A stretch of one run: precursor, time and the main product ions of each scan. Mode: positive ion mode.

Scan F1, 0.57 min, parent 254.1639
<peaks>
195.1113	1.000
167.1163	0.220
194.1294	0.196
196.1135	0.162
125.0717	0.108
110.0702	0.050
136.0754	0.043
141.0986	0.043
126.0763	0.041
220.1032	0.038
237.1259	0.033
</peaks>

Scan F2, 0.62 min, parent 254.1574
<peaks>
254.1604	1.000
195.1120	0.776
167.1173	0.108
196.1153	0.092
194.1287	0.083
120.0817	0.039
125.0706	0.031
168.1245	0.023
</peaks>

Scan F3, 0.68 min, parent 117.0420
<peaks>
103.0632	1.000
99.0448	0.595
</peaks>

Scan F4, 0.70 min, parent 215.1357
<peaks>
116.0700	1.000
215.1377	0.964
117.0736	0.130
131.9308	0.052
192.1187	0.051
124.0761	0.043
207.9504	0.039
151.9348	0.034
155.0695	0.034
206.0576	0.034
179.0627	0.032
205.9767	0.032
154.0516	0.031
</peaks>

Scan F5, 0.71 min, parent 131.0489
<peaks>
103.0531	1.000
86.0946	0.297
131.0499	0.182
117.0414	0.088
97.9882	0.070
84.9594	0.067
</peaks>

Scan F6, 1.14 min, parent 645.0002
<peaks>
411.0097	1.000
488.4206	0.638
525.4452	0.617
597.1038	0.575
160.0302	0.553
243.9473	0.553
256.9302	0.532
183.9513	0.489
552.0054	0.489
463.3293	0.447
479.9822	0.426
517.9952	0.426
225.1663	0.404
497.1808	0.383
</peaks>

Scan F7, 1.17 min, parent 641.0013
<peaks>
602.0302	1.000
405.4631	0.868
367.0079	0.679
352.9525	0.623
624.0621	0.604
192.8892	0.585
535.5988	0.566
453.3326	0.528
300.9967	0.491
303.0024	0.472
407.7997	0.472
422.0173	0.472
617.9828	0.472
511.3264	0.434
</peaks>

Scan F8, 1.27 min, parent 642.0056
<peaks>
443.1403	1.000
516.8030	0.975
374.0903	0.897
531.0685	0.872
237.9686	0.821
558.5927	0.821
572.4310	0.821
313.1415	0.795
622.0236	0.692
330.9488	0.667
623.0294	0.667
298.0294	0.615
341.0026	0.615
456.8598	0.615
</peaks>

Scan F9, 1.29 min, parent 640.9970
<peaks>
602.0148	1.000
444.0244	0.692
543.2456	0.654
416.8581	0.615
499.8610	0.596
555.5983	0.577
582.8204	0.558
565.2812	0.539
212.9138	0.500
275.9960	0.500
373.9734	0.500
311.8321	0.481
641.0061	0.481
167.9738	0.461
</peaks>

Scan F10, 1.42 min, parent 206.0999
<peaks>
188.0694	1.000
146.0591	0.439
189.0720	0.259
118.0635	0.135
170.0600	0.107
144.0791	0.081
132.0803	0.074
143.0740	0.059
130.0609	0.046
142.0640	0.045
</peaks>

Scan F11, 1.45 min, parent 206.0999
<peaks>
188.0694	1.000
146.0592	0.391
118.0643	0.131
144.0778	0.102
159.0920	0.066
189.0713	0.066
170.0590	0.051
132.0782	0.045
142.0606	0.043
115.0536	0.037
147.0661	0.033
130.0646	0.031
</peaks>

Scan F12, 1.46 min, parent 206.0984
<peaks>
188.0697	1.000
146.0585	0.261
189.0719	0.080
118.0641	0.075
144.0785	0.068
</peaks>

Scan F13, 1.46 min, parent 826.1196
<peaks>
622.0275	1.000
205.0947	0.289
623.0304	0.228
188.0722	0.224
146.0593	0.146
540.0068	0.090
558.0174	0.077
631.7059	0.067
306.0003	0.063
633.0739	0.057
518.0303	0.056
646.0239	0.056
149.0707	0.052
607.1966	0.052
</peaks>

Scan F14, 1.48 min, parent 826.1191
<peaks>
622.0273	1.000
205.1010	0.211
188.0711	0.197
623.0392	0.104
540.0024	0.067
206.1080	0.061
169.0020	0.060
622.9809	0.058
181.9516	0.054
476.0019	0.053
759.7356	0.050
142.0662	0.049
488.9663	0.047
188.9640	0.045
</peaks>

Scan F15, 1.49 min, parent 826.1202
<peaks>
622.0312	1.000
205.0961	0.449
623.0348	0.215
475.9931	0.135
540.0128	0.112
188.0708	0.111
478.0000	0.105
159.0882	0.083
290.9306	0.068
331.9584	0.068
351.9653	0.064
206.0984	0.060
189.0747	0.059
288.9360	0.049
</peaks>

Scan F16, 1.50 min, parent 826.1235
<peaks>
622.0275	1.000
205.0957	0.200
188.0697	0.179
623.0333	0.134
558.0079	0.058
331.9556	0.057
415.9747	0.054
539.9796	0.045
621.9237	0.043
624.0334	0.043
206.1009	0.042
287.9258	0.040
720.4968	0.040
146.0603	0.037
</peaks>

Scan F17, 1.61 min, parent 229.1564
<peaks>
116.0695	1.000
229.1527	0.686
86.0941	0.471
200.1568	0.124
212.1012	0.114
195.0234	0.105
143.0366	0.101
108.9583	0.091
90.9497	0.088
211.1017	0.088
87.1024	0.085
163.9428	0.085
212.0597	0.082
183.0569	0.078
</peaks>

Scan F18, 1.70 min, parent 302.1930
<peaks>
302.1954	1.000
102.0909	0.276
110.0713	0.234
123.1196	0.172
175.0341	0.124
263.9037	0.124
283.1770	0.124
266.1374	0.114
133.0838	0.093
259.0226	0.093
267.0850	0.093
120.0835	0.086
155.8961	0.086
282.8402	0.086
</peaks>

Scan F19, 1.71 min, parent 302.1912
<peaks>
302.1950	1.000
102.0908	0.281
123.1155	0.226
159.1146	0.091
181.0986	0.081
180.1257	0.075
279.7422	0.075
207.1097	0.068
128.0997	0.066
161.0100	0.066
110.0721	0.060
111.1181	0.060
223.0314	0.060
230.0695	0.060
</peaks>

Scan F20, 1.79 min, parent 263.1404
<peaks>
261.1299	1.000
</peaks>

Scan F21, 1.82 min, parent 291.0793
<peaks>
291.0809	1.000
289.0911	0.484
189.1222	0.131
181.0418	0.088
288.9251	0.086
162.9237	0.082
277.1429	0.073
231.0834	0.071
131.0795	0.069
145.0011	0.069
246.0386	0.067
130.0673	0.065
168.0456	0.062
207.0520	0.062
</peaks>

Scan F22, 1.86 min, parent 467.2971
<peaks>
229.1546	1.000
116.0705	0.265
230.1581	0.117
86.0989	0.091
368.4186	0.065
369.0842	0.062
117.0731	0.057
442.1492	0.051
195.1526	0.048
211.9804	0.048
219.0760	0.048
333.0407	0.043
386.0721	0.039
133.0742	0.037
</peaks>

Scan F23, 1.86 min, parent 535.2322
<peaks>
297.0926	1.000
261.1277	0.262
298.0942	0.106
291.0755	0.091
329.0243	0.080
325.9579	0.075
120.0862	0.070
229.1508	0.063
306.8981	0.060
416.1231	0.058
451.0230	0.056
290.9701	0.047
349.1418	0.047
141.0437	0.045
</peaks>

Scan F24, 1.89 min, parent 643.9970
<peaks>
641.0063	1.000
641.4969	0.769
445.9729	0.554
168.7946	0.508
471.1475	0.492
427.1564	0.446
215.0620	0.431
295.0605	0.431
344.9896	0.431
254.9341	0.384
642.0078	0.384
641.2837	0.369
330.9409	0.354
344.9564	0.354
</peaks>

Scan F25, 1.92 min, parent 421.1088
<peaks>
421.1121	1.000
309.1310	0.116
135.1155	0.110
89.0240	0.107
323.0988	0.107
362.2798	0.096
215.1413	0.087
296.7764	0.087
401.1887	0.087
154.9437	0.084
173.0877	0.084
207.0692	0.084
201.0932	0.081
254.9402	0.078
</peaks>

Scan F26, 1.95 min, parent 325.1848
<peaks>
325.1834	1.000
323.1627	0.188
137.0625	0.136
188.0204	0.116
305.1612	0.095
197.0673	0.093
308.1895	0.093
248.1270	0.090
183.0820	0.085
277.1135	0.085
323.0060	0.085
284.0235	0.078
151.0966	0.075
187.1075	0.075
</peaks>

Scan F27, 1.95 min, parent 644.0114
<peaks>
644.0154	1.000
640.9990	0.117
111.0426	0.103
275.0958	0.082
114.0651	0.079
240.0957	0.079
562.0093	0.079
276.9368	0.076
298.9337	0.076
339.2056	0.076
578.1250	0.073
470.0069	0.067
580.1515	0.067
583.6658	0.067
</peaks>

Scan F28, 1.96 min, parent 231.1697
<peaks>
231.1717	1.000
132.1009	0.347
116.0684	0.213
86.0994	0.161
117.0748	0.141
229.1513	0.120
152.1138	0.109
185.1600	0.088
157.0585	0.070
135.0951	0.059
203.0261	0.057
214.2351	0.054
164.9782	0.050
185.9697	0.050
</peaks>

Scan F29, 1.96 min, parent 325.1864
<peaks>
325.1869	1.000
248.1287	0.146
137.0605	0.122
308.1518	0.097
183.1552	0.068
176.1117	0.059
84.0775	0.058
133.0820	0.058
124.0754	0.056
268.1753	0.056
280.1755	0.054
303.1668	0.054
145.1017	0.053
323.1589	0.053
</peaks>

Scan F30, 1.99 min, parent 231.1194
<peaks>
231.1201	1.000
132.0989	0.151
198.0654	0.122
203.0784	0.118
116.0703	0.105
147.1201	0.095
166.0373	0.092
221.0827	0.089
196.0685	0.086
86.0955	0.076
115.9782	0.076
157.0591	0.076
229.1489	0.076
208.1134	0.072
</peaks>

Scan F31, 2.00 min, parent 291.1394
<peaks>
291.1415	1.000
163.1462	0.120
166.0859	0.105
255.1593	0.099
280.0715	0.096
289.2044	0.096
99.0882	0.087
244.1622	0.084
279.0551	0.084
209.1004	0.081
263.0215	0.075
172.1456	0.072
259.1175	0.072
132.0988	0.069
</peaks>

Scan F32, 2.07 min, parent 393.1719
<peaks>
393.1691	1.000
153.0270	0.106
360.0083	0.102
391.0258	0.079
305.1545	0.077
391.2002	0.073
332.1078	0.069
278.0203	0.067
285.9942	0.067
237.0811	0.065
244.1417	0.060
109.0072	0.058
166.1245	0.056
336.9178	0.054
</peaks>

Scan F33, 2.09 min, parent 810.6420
<peaks>
188.0906	1.000
170.0802	0.604
608.2285	0.587
138.0538	0.535
128.0691	0.384
218.0633	0.319
421.1495	0.303
405.1494	0.223
168.0639	0.215
126.0541	0.209
189.0916	0.178
204.0868	0.142
387.1405	0.134
422.1564	0.132
</peaks>

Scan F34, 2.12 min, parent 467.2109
<peaks>
467.2083	1.000
465.1355	0.781
305.1600	0.165
195.0617	0.067
230.1134	0.066
313.1043	0.061
217.1087	0.057
187.1291	0.053
119.0874	0.051
347.1721	0.051
397.6639	0.051
384.1228	0.050
270.9016	0.048
297.0992	0.048
</peaks>

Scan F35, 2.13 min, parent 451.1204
<peaks>
451.1216	1.000
331.1715	0.159
195.0625	0.144
364.0975	0.138
321.1324	0.126
316.1887	0.111
147.9852	0.108
75.9971	0.105
420.0917	0.105
449.1193	0.096
161.0672	0.093
224.9194	0.090
190.1283	0.087
141.0886	0.081
</peaks>

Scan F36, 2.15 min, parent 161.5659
<peaks>
139.0512	1.000
148.0566	0.814
126.0432	0.621
100.9892	0.087
117.0394	0.079
119.0013	0.079
100.0283	0.068
145.0159	0.066
134.9805	0.052
91.0236	0.050
104.0314	0.046
139.1629	0.046
127.0359	0.044
140.0551	0.042
</peaks>

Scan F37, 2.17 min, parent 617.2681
<peaks>
335.1010	1.000
540.0051	0.243
393.9674	0.200
331.9500	0.164
245.9371	0.162
287.9469	0.138
247.9316	0.125
477.9861	0.119
558.0153	0.115
289.9417	0.097
243.9389	0.087
285.9517	0.081
351.9622	0.080
265.9410	0.079
</peaks>

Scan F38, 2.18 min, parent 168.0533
<peaks>
168.0533	1.000
139.0504	0.121
148.0564	0.041
126.0419	0.028
155.0455	0.020
146.0424	0.019
125.9842	0.015
148.0368	0.014
113.0363	0.013
147.0340	0.012
84.9590	0.011
117.0387	0.011
140.0479	0.009
147.8891	0.009
</peaks>

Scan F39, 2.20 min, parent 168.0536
<peaks>
168.0541	1.000
139.0510	0.250
126.0427	0.172
148.0582	0.065
84.9589	0.050
135.0493	0.046
151.0937	0.042
122.0396	0.039
143.9917	0.038
145.0116	0.027
132.0419	0.026
146.0398	0.024
113.0359	0.022
142.0370	0.022
</peaks>

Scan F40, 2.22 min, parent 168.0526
<peaks>
168.0532	1.000
139.0519	0.260
148.0566	0.191
84.9604	0.158
113.0362	0.063
163.0232	0.060
146.0378	0.053
135.0458	0.047
149.9662	0.037
139.1153	0.036
74.9744	0.033
125.9883	0.032
79.0534	0.029
102.9714	0.028
</peaks>

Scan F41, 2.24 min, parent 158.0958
<peaks>
158.0936	1.000
143.0715	0.216
117.0809	0.127
152.9978	0.095
114.9724	0.072
144.0748	0.069
106.9880	0.063
146.9598	0.061
115.9631	0.058
128.9499	0.055
</peaks>

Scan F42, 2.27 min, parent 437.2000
<peaks>
437.1994	1.000
349.1839	0.073
135.0201	0.061
316.1315	0.049
353.1231	0.049
435.1760	0.049
418.1802	0.045
132.0800	0.044
433.1257	0.041
332.1626	0.040
382.1681	0.040
251.0752	0.039
406.0676	0.039
102.0598	0.038
</peaks>

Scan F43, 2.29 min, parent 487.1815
<peaks>
487.1785	1.000
393.2066	0.907
89.0605	0.489
394.2150	0.412
327.2048	0.322
423.2111	0.266
485.1697	0.220
259.0835	0.155
84.0447	0.119
484.2522	0.116
233.0715	0.110
303.6771	0.107
117.0668	0.096
145.0467	0.096
</peaks>

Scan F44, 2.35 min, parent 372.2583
<peaks>
327.2003	1.000
372.2594	0.638
351.1562	0.170
133.0842	0.168
215.1373	0.145
193.0617	0.110
177.1136	0.100
339.1537	0.077
341.1704	0.076
130.0848	0.069
297.1396	0.067
195.0593	0.064
352.1642	0.063
265.1650	0.056
</peaks>

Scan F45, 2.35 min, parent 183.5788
<peaks>
161.0641	1.000
139.0513	0.367
148.0565	0.247
126.0435	0.215
163.0271	0.178
145.0174	0.135
181.0368	0.085
164.0336	0.069
100.9879	0.058
159.9656	0.058
147.0495	0.039
97.9695	0.034
131.9749	0.030
</peaks>

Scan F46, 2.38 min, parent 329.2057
<peaks>
133.0850	1.000
89.0592	0.978
327.2002	0.977
177.1109	0.417
134.0889	0.094
221.1381	0.082
239.1475	0.076
283.1750	0.075
90.0627	0.059
178.1143	0.052
329.2047	0.041
</peaks>

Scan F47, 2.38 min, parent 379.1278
<peaks>
379.1296	1.000
377.1415	0.982
319.1362	0.161
277.0945	0.091
207.0537	0.080
221.0696	0.066
233.0708	0.066
251.0780	0.053
321.1216	0.053
163.0296	0.053
177.0430	0.039
</peaks>

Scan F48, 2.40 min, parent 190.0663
<peaks>
190.0673	1.000
161.0625	0.316
139.0509	0.106
144.0441	0.088
113.0357	0.061
148.0557	0.054
126.0404	0.047
135.0517	0.032
168.0560	0.031
163.0260	0.022
165.1127	0.022
169.0985	0.022
135.1087	0.021
129.0315	0.020
</peaks>

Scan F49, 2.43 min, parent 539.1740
<peaks>
539.1740	1.000
419.2230	0.128
439.2401	0.034
195.0605	0.028
239.0846	0.028
419.2592	0.025
377.1379	0.020
150.0558	0.019
437.2374	0.019
537.1451	0.019
537.1928	0.018
217.1527	0.015
532.7305	0.015
438.2317	0.015
</peaks>

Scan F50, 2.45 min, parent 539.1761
<peaks>
539.1757	1.000
419.2279	0.120
377.1499	0.105
437.2270	0.050
378.1484	0.043
439.2408	0.040
420.2371	0.028
523.2472	0.026
167.0084	0.025
149.0393	0.024
497.1909	0.023
173.0927	0.021
247.1132	0.021
537.1981	0.019
</peaks>

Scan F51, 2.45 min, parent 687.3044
<peaks>
687.3035	1.000
525.2492	0.206
526.2556	0.081
393.2082	0.061
685.2875	0.051
674.8179	0.040
201.1091	0.038
671.3991	0.038
524.3121	0.036
554.1143	0.035
592.1505	0.032
333.1973	0.031
524.0142	0.031
157.9770	0.030
</peaks>

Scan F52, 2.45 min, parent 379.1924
<peaks>
379.1932	1.000
377.1378	0.202
361.1764	0.063
120.0786	0.052
213.0829	0.052
370.1957	0.046
337.1798	0.043
369.1654	0.043
124.1140	0.042
145.0497	0.040
238.1109	0.039
152.0589	0.037
200.1109	0.037
337.0148	0.037
</peaks>

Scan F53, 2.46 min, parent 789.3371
<peaks>
789.3354	1.000
393.2149	0.107
525.2612	0.047
567.2477	0.045
462.6651	0.043
276.9996	0.040
313.0691	0.039
501.2087	0.038
634.9997	0.036
457.2129	0.035
291.0896	0.034
336.0625	0.034
468.8427	0.034
327.2085	0.033
</peaks>

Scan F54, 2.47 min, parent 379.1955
<peaks>
379.1916	1.000
377.1378	0.150
377.2094	0.143
377.1761	0.127
356.1166	0.099
352.1421	0.094
86.0938	0.085
240.0435	0.085
202.1103	0.083
298.0815	0.081
142.0152	0.078
249.1224	0.076
109.0948	0.071
110.0735	0.071
</peaks>

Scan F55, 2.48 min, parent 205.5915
<peaks>
183.0775	1.000
161.0648	0.861
139.0529	0.267
163.0257	0.163
189.0400	0.134
145.0152	0.109
181.0374	0.093
148.0579	0.072
146.0203	0.070
126.0427	0.067
184.0802	0.058
89.0601	0.052
143.0001	0.050
119.0010	0.041
</peaks>

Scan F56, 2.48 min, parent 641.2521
<peaks>
371.2262	1.000
133.0846	0.207
372.2299	0.184
89.0591	0.151
271.0312	0.123
177.1116	0.101
156.0102	0.086
373.2332	0.031
</peaks>

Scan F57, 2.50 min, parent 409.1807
<peaks>
409.1829	1.000
407.1893	0.942
349.1789	0.081
</peaks>

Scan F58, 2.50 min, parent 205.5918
<peaks>
183.0779	1.000
161.0641	0.814
163.0268	0.270
139.0487	0.261
145.0162	0.196
189.0410	0.144
126.0438	0.103
148.0573	0.083
181.0362	0.074
163.0602	0.067
117.0373	0.065
161.0141	0.058
119.0014	0.046
160.0571	0.041
</peaks>

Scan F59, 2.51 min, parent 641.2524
<peaks>
371.2264	1.000
133.0850	0.179
372.2297	0.177
89.0593	0.129
271.0306	0.105
177.1109	0.079
156.0105	0.075
</peaks>

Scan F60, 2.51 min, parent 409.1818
<peaks>
407.1885	1.000
409.1864	0.123
349.1817	0.115
</peaks>

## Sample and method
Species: Homo sapiens
MS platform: maXis impact HD
Preparation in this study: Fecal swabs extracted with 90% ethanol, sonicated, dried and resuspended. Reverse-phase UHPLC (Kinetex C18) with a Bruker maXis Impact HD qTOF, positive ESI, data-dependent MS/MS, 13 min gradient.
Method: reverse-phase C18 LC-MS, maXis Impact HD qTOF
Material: stool (fecal swab)
Extract: 90% ethanol-water
Dataset: American Gut Phase 1 - Metabolomics
